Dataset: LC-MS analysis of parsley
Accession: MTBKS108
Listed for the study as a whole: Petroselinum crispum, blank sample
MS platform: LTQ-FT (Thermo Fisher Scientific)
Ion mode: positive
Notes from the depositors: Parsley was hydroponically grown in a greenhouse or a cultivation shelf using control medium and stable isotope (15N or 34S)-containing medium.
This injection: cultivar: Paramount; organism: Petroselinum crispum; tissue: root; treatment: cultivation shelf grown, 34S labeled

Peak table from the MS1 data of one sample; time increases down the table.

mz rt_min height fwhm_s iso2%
602.209 40.77 6.5e4 17 -
563.212 40.77 6.4e4 17 -
585.182 40.77 4.0e4 23 -
730.290 40.82 5.7e4 17 -
484.301 40.82 4.8e4 16 -
843.215 40.82 4.0e4 12 -
436.218 40.82 2.1e4 17 -
695.257 40.82 1.9e4 13 -
567.169 40.82 1.5e4 51 -
331.102 40.82 1.4e4 16 -
520.338 40.82 1.3e4 83 -
471.113 40.87 9.5e4 28 -
434.201 40.87 7.9e4 16 -
488.140 40.87 3.9e4 23 -
223.060 40.87 1.8e4 28 -
509.069 40.87 1.7e4 25 -
493.095 40.87 1.5e4 20 -
465.232 40.92 4.3e4 19 -
516.171 40.92 2.8e4 23 -
589.192 40.97 3.3e4 27 -
360.165 40.97 2.5e4 19 -
343.138 40.97 2.3e4 16 -
479.211 40.97 1.8e4 13 -
247.096 40.97 1.4e4 18 -
495.149 41.03 8.3e4 21 -
530.186 41.03 5.0e4 21 -
441.103 41.03 3.5e4 26 -
635.232 41.03 2.8e4 13 -
513.159 41.03 2.5e4 20 -
416.190 41.09 4.3e4 15 -
458.222 41.09 4.0e4 18 -
658.293 41.09 3.0e4 18 -
339.092 41.09 2.9e4 21 -
488.213 41.09 2.9e4 14 -
441.196 41.09 2.0e4 14 -
580.260 41.16 9.0e4 17 -
557.184 41.16 9.0e4 17 -
1086.426 41.16 7.5e4 14 -
573.157 41.16 6.1e4 17 -
463.142 41.16 5.0e4 21 -
211.096 41.16 3.6e4 17 -
604.269 41.16 3.2e4 25 -
964.827 41.16 2.7e4 107 -
498.254 41.16 2.5e4 10 -
536.198 41.16 2.4e4 18 -
578.245 41.16 2.1e4 36 -
336.108 41.16 2.0e4 29 -
559.155 41.16 1.6e4 13 -
535.200 41.23 4.0e4 14 -
924.332 41.23 3.6e4 10 -
574.236 41.23 2.4e4 16 -
325.113 41.23 2.0e4 13 -
588.115 41.23 1.9e4 13 -
623.207 41.23 1.3e4 21 -
542.259 41.27 1.4e5 22 -
729.222 41.27 1.0e5 22 -
425.092 41.27 4.4e4 30 -
408.222 41.27 3.5e4 12 -
391.196 41.27 3.2e4 22 -
897.342 41.27 3.2e4 12 -
418.172 41.27 2.0e4 13 -
502.154 41.27 1.8e4 22 -
525.161 41.27 1.8e4 25 -
363.180 41.31 1.2e5 22 -
745.217 41.31 1.1e5 22 -
355.102 41.31 8.1e4 25 -
345.169 41.31 7.6e4 22 -
525.233 41.31 6.9e4 18 -
197.081 41.31 6.1e4 25 -
652.208 41.31 5.3e4 26 -
327.159 41.31 4.5e4 18 -
467.250 41.31 3.6e4 17 -
762.243 41.31 3.1e4 16 -
505.205 41.31 2.7e4 21 -
681.166 41.31 2.5e4 21 -
395.094 41.31 2.2e4 20 -
561.196 41.31 1.8e4 56 -
438.099 41.31 1.8e4 20 -
803.273 41.31 1.7e4 49 -
560.322 41.31 1.5e4 112 -
411.069 41.31 1.4e4 22 -
787.262 41.36 5.0e4 28 -
635.182 41.36 4.8e4 26 -
380.153 41.36 2.4e4 24 -
295.102 41.36 2.3e4 18 -
750.206 41.36 2.1e4 91 -
804.288 41.36 1.6e4 22 -
611.161 41.45 6.6e4 18 -
463.217 41.45 6.0e4 17 -
480.243 41.45 5.6e4 15 -
550.139 41.45 4.4e4 17 -
415.159 41.45 2.2e4 25 -
673.220 41.45 1.3e4 19 -
491.176 41.51 1.6e5 16 -
463.160 41.51 1.4e5 22 -
508.202 41.51 8.7e4 16 -
301.107 41.51 7.4e4 22 -
577.249 41.51 5.5e4 16 -
503.155 41.51 4.4e4 25 -
526.224 41.51 4.2e4 10 -
727.208 41.51 3.6e4 16 -
978.361 41.51 3.5e4 10 -
519.124 41.51 2.9e4 22 -
647.107 41.51 2.8e4 24 -
283.081 41.51 2.7e4 25 -
265.070 41.51 2.2e4 19 -
324.107 41.51 2.2e4 16 -
318.108 41.51 1.7e4 54 -
265.144 41.51 1.6e4 14 -
319.117 41.56 3.4e4 19 -
482.259 41.56 2.9e4 31 -
372.092 41.56 2.5e4 21 -
490.227 41.59 4.5e4 22 -
512.234 41.63 1.1e5 18 -
921.280 41.63 5.7e4 27 -
495.207 41.63 3.2e4 10 -
1083.340 41.63 2.9e4 35 -
263.091 41.63 2.3e4 21 -
413.143 41.63 1.4e4 23 -
449.165 41.67 1.4e5 23 -
425.144 41.67 8.8e4 20 -
459.185 41.67 7.9e4 18 -
442.170 41.67 7.3e4 20 -
466.192 41.67 6.5e4 23 -
363.164 41.67 5.6e4 18 -
431.154 41.67 4.9e4 23 -
542.246 41.67 4.9e4 16 -
940.458 41.67 4.3e4 13 -
1083.331 41.67 3.4e4 17 -
245.081 41.67 3.0e4 13 -
470.201 41.67 1.5e4 13 -
800.260 41.73 1.6e5 25 12
587.199 41.73 1.6e4 18 -
614.313 41.80 3.0e4 82 -
418.206 41.80 1.7e4 28 -
612.648 41.80 1.5e4 73 -
436.217 41.89 1.3e5 22 -
401.180 41.89 8.7e4 22 -
445.133 41.89 7.3e4 26 -
877.237 41.89 6.1e4 19 -
608.217 41.89 5.4e4 22 -
344.134 41.89 5.0e4 22 -
540.170 41.89 4.1e4 22 -
419.190 41.89 3.7e4 19 -
361.091 41.89 3.2e4 19 -
464.247 41.89 1.9e4 25 -
325.211 41.89 1.5e4 73 -
519.184 41.98 1.2e5 26 -
554.222 41.98 2.6e4 23 -
434.201 41.98 1.4e4 32 -
550.212 42.04 6.9e4 23 -
456.186 42.04 3.4e4 18 -
271.060 42.04 3.0e4 22 -
843.224 42.04 2.4e4 18 -
339.093 42.04 1.4e4 17 -
411.139 42.11 1.6e5 22 -
667.233 42.11 6.4e4 26 -
400.643 42.11 4.8e4 46 -
428.167 42.11 2.5e4 17 -
497.222 42.11 2.5e4 32 -
591.135 42.11 2.3e4 17 -
585.238 42.19 2.9e4 49 -
467.249 42.19 2.8e4 17 -
443.192 42.19 2.1e4 25 -
699.263 42.19 1.4e4 39 -
480.243 42.26 3.6e4 35 -
597.181 42.26 3.3e4 21 -
577.249 42.26 2.8e4 31 -
498.254 42.26 1.3e4 26 -
526.176 42.33 8.6e4 21 -
572.233 42.33 5.3e4 22 -
495.149 42.33 3.0e4 26 -
329.102 42.33 2.2e4 17 -
626.245 42.39 6.7e4 17 -
481.116 42.39 2.2e4 23 -
507.182 42.39 2.1e4 17 -
583.218 42.39 1.5e4 17 -
308.077 42.39 1.3e4 22 -
449.238 42.48 1.1e5 18 -
702.259 42.48 1.0e5 22 -
287.185 42.48 3.6e4 18 -
579.208 42.48 3.4e4 44 -
389.124 42.48 2.7e4 30 -
797.209 42.48 2.5e4 22 -
512.306 42.48 2.3e4 18 -
565.156 42.54 1.3e5 19 -
545.188 42.54 6.8e4 23 -
707.267 42.54 5.2e4 19 -
551.224 42.54 2.7e4 31 -
513.253 42.54 2.4e4 18 -
357.133 42.54 1.7e4 31 -
657.222 42.54 1.3e4 22 -
690.242 42.63 4.2e4 33 -
731.278 42.63 2.4e4 17 -
369.118 42.70 1.4e5 44 -
417.174 42.70 1.2e5 27 -
435.185 42.70 8.0e4 27 -
404.155 42.70 6.1e4 27 -
562.213 42.70 5.9e4 32 -
589.213 42.70 5.3e4 14 -
606.239 42.70 5.1e4 31 -
451.180 42.70 4.3e4 22 -
748.642 42.70 1.4e4 34 -
608.218 42.77 1.1e5 23 -
955.383 42.77 7.9e4 18 -
359.135 42.77 4.4e4 38 -
429.138 42.77 4.1e4 18 -
967.412 42.77 2.1e4 112 -
1127.620 42.77 1.9e4 38 -
581.155 42.77 1.6e4 32 -
681.268 42.84 1.1e5 17 -
566.259 42.84 5.8e4 22 -
543.183 42.84 5.4e4 22 -
1024.383 42.84 4.7e4 17 -
559.156 42.84 4.2e4 17 -
964.825 42.84 3.4e4 99 -
582.258 42.84 3.4e4 22 -
562.951 42.84 3.1e4 64 -
843.095 42.84 3.1e4 31 -
526.249 42.84 3.1e4 22 -
517.718 42.84 3.0e4 187 -
485.179 42.84 2.8e4 17 -
279.101 42.84 2.7e4 17 -
652.259 42.84 2.6e4 13 -
563.834 42.84 1.9e4 130 -
677.021 42.84 1.8e4 64 -
1125.880 42.84 1.7e4 60 -
520.464 42.84 1.5e4 117 -
518.197 42.92 1.3e5 19 27
385.149 42.92 5.0e4 24 -
665.241 42.92 3.7e4 17 -
959.680 42.92 2.5e4 133 -
747.087 42.92 2.3e4 141 -
577.191 42.92 2.0e4 19 -
425.305 42.92 1.8e4 31 -
560.760 42.92 1.7e4 51 -
562.070 42.92 1.5e4 47 -
503.310 42.92 1.4e4 17 -
734.229 42.99 1.4e5 19 -
643.184 42.99 1.4e5 19 -
659.157 42.99 7.7e4 19 -
400.644 42.99 4.1e4 42 -
675.121 42.99 4.1e4 15 -
497.223 42.99 3.7e4 33 -
787.241 42.99 3.3e4 30 -
822.279 43.09 3.6e4 33 -
757.219 43.09 2.6e4 39 -
423.128 43.09 1.8e4 39 -
620.293 43.17 1.3e5 29 -
549.160 43.17 5.0e4 20 -
477.196 43.17 4.4e4 34 -
584.196 43.17 3.8e4 24 -
611.161 43.17 3.4e4 20 -
585.237 43.17 1.8e4 18 -
535.180 43.17 1.8e4 18 -
358.113 43.17 1.7e4 20 -
785.256 43.17 1.6e4 53 -
199.029 43.17 1.5e4 75 -
451.087 43.26 5.9e4 22 -
401.145 43.26 1.9e4 24 -
271.060 43.26 1.9e4 26 -
565.156 43.33 3.0e4 21 -
511.146 43.33 2.2e4 18 -
468.114 43.33 2.2e4 18 -
355.117 43.33 2.0e4 21 -
691.259 43.40 1.3e5 32 16
517.170 43.40 1.2e5 21 -
492.207 43.40 6.4e4 16 -
563.210 43.40 3.5e4 23 -
850.313 43.46 1.5e5 19 -
671.230 43.46 1.5e5 19 -
653.222 43.46 5.4e4 23 -
581.223 43.46 4.4e4 23 -
592.224 43.46 4.3e4 15 -
641.228 43.46 3.7e4 15 -
623.213 43.46 2.7e4 23 -
674.114 43.46 2.4e4 27 -
609.185 43.46 1.9e4 44 -
537.215 43.46 1.7e4 37 -
707.259 43.46 1.5e4 19 -
459.149 43.52 1.7e5 19 -
659.158 43.52 9.2e4 19 -
666.263 43.52 6.0e4 19 -
503.248 43.52 5.8e4 15 -
682.256 43.52 5.0e4 19 -
706.272 43.52 3.0e4 19 -
441.139 43.52 2.6e4 15 -
211.096 43.52 2.3e4 19 -
411.112 43.52 2.0e4 15 -
249.061 43.52 1.7e4 29 -
518.198 43.57 5.5e4 32 -
251.091 43.57 3.5e4 23 -
499.180 43.57 2.3e4 19 -
750.208 43.57 1.9e4 70 -
375.145 43.57 1.7e4 15 -
434.202 43.57 1.6e4 15 -
614.744 43.57 1.5e4 15 -
391.138 43.64 9.2e4 18 -
554.223 43.64 6.0e4 19 -
229.086 43.64 3.1e4 14 -
664.262 43.64 2.2e4 16 -
643.255 43.72 1.7e5 12 -
505.229 43.72 3.1e4 12 -
695.144 43.72 2.4e4 18 -
273.075 43.72 2.1e4 12 -
400.644 43.72 1.8e4 10 -
688.245 43.78 1.5e5 20 -
625.175 43.78 1.1e5 16 -
461.175 43.78 9.1e4 20 -
373.128 43.78 8.4e4 20 -
343.117 43.78 6.6e4 20 -
552.207 43.78 5.8e4 20 -
465.233 43.78 5.3e4 16 -
482.259 43.78 5.0e4 20 -
435.128 43.78 3.1e4 16 -
447.222 43.78 2.8e4 12 -
313.092 43.78 2.2e4 34 -
699.264 43.81 6.8e4 41 -
765.221 43.81 2.3e4 44 -
734.301 43.81 1.8e4 51 -
959.688 43.81 1.3e4 20 -
581.149 43.85 8.9e4 16 -
629.169 43.85 4.1e4 16 -
660.233 43.85 2.8e4 23 -
606.067 43.85 1.8e4 32 -
406.081 43.85 1.5e4 40 -
1120.616 43.85 1.5e4 23 -
696.384 43.91 1.1e5 13 -
277.082 43.91 9.0e4 38 -
372.028 43.91 2.9e4 44 -
595.125 43.91 2.8e4 23 -
503.248 43.91 2.6e4 37 -
520.205 43.91 1.6e4 21 -
782.244 43.91 1.3e4 33 -
586.176 43.99 5.0e4 26 -
413.054 43.99 1.7e4 30 -
417.026 43.99 1.3e4 29 -
581.319 43.99 1.3e4 25 -
324.108 43.99 1.3e4 26 -
415.123 44.07 4.8e4 23 -
453.233 44.07 3.7e4 18 -
614.737 44.07 1.5e4 22 -
545.186 44.11 8.3e4 20 -
697.153 44.11 3.4e4 11 -
711.287 44.11 2.8e4 27 -
659.181 44.11 2.5e4 19 -
821.305 44.11 2.1e4 11 -
387.107 44.11 2.0e4 18 -
583.224 44.11 1.7e4 20 -
694.218 44.15 1.1e5 27 -
324.207 44.15 4.8e4 2131 -
677.192 44.15 4.6e4 19 -
628.260 44.15 4.6e4 24 -
503.190 44.15 3.6e4 19 -
883.289 44.15 2.1e4 11 -
683.178 44.15 1.4e4 14 -
497.114 44.21 2.6e4 22 -
615.262 44.21 2.2e4 22 -
500.269 44.21 1.4e4 9 -
653.221 44.25 2.8e4 22 -
671.231 44.25 2.6e4 15 -
614.344 44.25 2.3e4 15 -
622.197 44.25 1.8e4 15 -
706.272 44.25 1.4e4 14 -
477.196 44.30 5.9e4 20 -
841.289 44.30 3.8e4 28 -
417.102 44.30 3.7e4 24 -
436.217 44.30 2.9e4 31 -
494.223 44.30 2.9e4 20 -
685.199 44.30 2.7e4 13 -
459.185 44.30 1.9e4 16 -
389.180 44.36 1.1e5 16 -
406.207 44.36 1.7e4 19 -
535.176 44.36 1.7e4 14 -
460.187 44.36 1.3e4 25 -
505.263 44.43 1.2e5 17 -
373.221 44.43 3.0e4 14 -
417.174 44.43 2.1e4 35 -
435.182 44.43 1.9e4 17 -
457.242 44.43 1.8e4 17 -
332.133 44.43 1.4e4 14 -
252.086 44.43 1.3e4 17 -
331.102 44.48 1.0e5 17 -
648.212 44.48 9.9e4 21 -
681.163 44.48 4.2e4 17 -
564.204 44.48 2.4e4 14 -
470.165 44.53 1.3e5 17 -
453.139 44.53 1.2e5 17 -
313.092 44.53 9.3e4 21 -
485.128 44.53 7.7e4 21 -
661.232 44.53 4.0e4 17 -
475.120 44.53 2.8e4 17 -
631.188 44.53 2.5e4 21 -
385.148 44.53 2.5e4 17 -
498.197 44.53 1.4e4 14 -
605.188 44.59 5.5e4 28 -
997.334 44.59 4.0e4 21 -
391.284 44.59 3.0e4 1431 -
528.171 44.59 2.4e4 21 -
526.175 44.59 1.6e4 21 -
